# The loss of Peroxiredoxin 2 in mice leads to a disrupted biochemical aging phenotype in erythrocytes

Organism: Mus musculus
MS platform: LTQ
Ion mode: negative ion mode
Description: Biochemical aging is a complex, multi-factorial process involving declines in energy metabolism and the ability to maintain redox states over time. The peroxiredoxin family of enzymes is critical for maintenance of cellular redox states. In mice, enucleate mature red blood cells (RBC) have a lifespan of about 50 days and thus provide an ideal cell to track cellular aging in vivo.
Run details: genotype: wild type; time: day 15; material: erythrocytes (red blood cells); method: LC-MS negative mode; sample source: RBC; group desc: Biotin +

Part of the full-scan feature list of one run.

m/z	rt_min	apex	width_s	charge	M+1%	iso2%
611.1	4.98	9.6e2	3	-	-	-
250.3	4.99	7.4e3	2	-	-	-
456.2	4.99	6.4e3	2	-	-	-
526.1	4.99	3.7e3	3	-	-	-
399.9	4.99	1.4e3	3	-	-	-
395.8	4.99	1.4e3	4	-	-	-
487.2	4.99	9.8e2	3	-	-	-
174.3	5.00	2.8e3	8	-	-	-
406.0	5.00	1.3e3	2	-	-	-
378.2	5.00	1.2e3	5	-	-	-
449.3	5.01	4.0e3	2	-	-	-
408.8	5.01	1.7e3	3	-	-	-
350.5	5.01	1.3e3	6	-	-	-
631.1	5.01	1.2e3	5	-	-	-
653.1	5.01	1.1e3	4	-	-	-
653.9	5.01	1.0e3	4	-	-	-
327.3	5.02	1.1e4	2	-	-	-
397.1	5.02	1.7e3	6	-	-	-
862.3	5.02	1.5e3	3	-	-	-
484.5	5.02	1.4e3	7	-	-	-
680.0	5.02	1.4e3	5	-	-	-
670.4	5.02	1.3e3	4	-	-	-
506.4	5.02	1.2e3	4	-	-	-
494.6	5.02	1.0e3	5	-	-	-
850.5	5.02	1.0e3	5	-	-	-
266.4	5.02	1.1e4	3	-	-	-
338.5	5.02	3.4e3	4	-	-	-
308.9	5.02	1.3e3	3	-	-	-
351.2	5.02	1.3e3	3	-	-	-
144.3	5.03	5.5e3	4	-	-	-
325.3	5.03	5.0e3	2	-	-	-
358.7	5.03	2.1e3	4	-	-	-
392.0	5.03	1.9e3	4	-	-	-
444.4	5.03	1.4e3	4	-	-	-
248.1	5.03	1.4e3	3	-	-	-
505.2	5.03	1.3e3	4	-	-	-
429.4	5.03	1.1e3	7	-	-	-
415.2	5.04	1.6e3	4	-	-	-
472.8	5.04	1.3e3	7	-	-	-
572.4	5.04	1.2e3	6	-	-	-
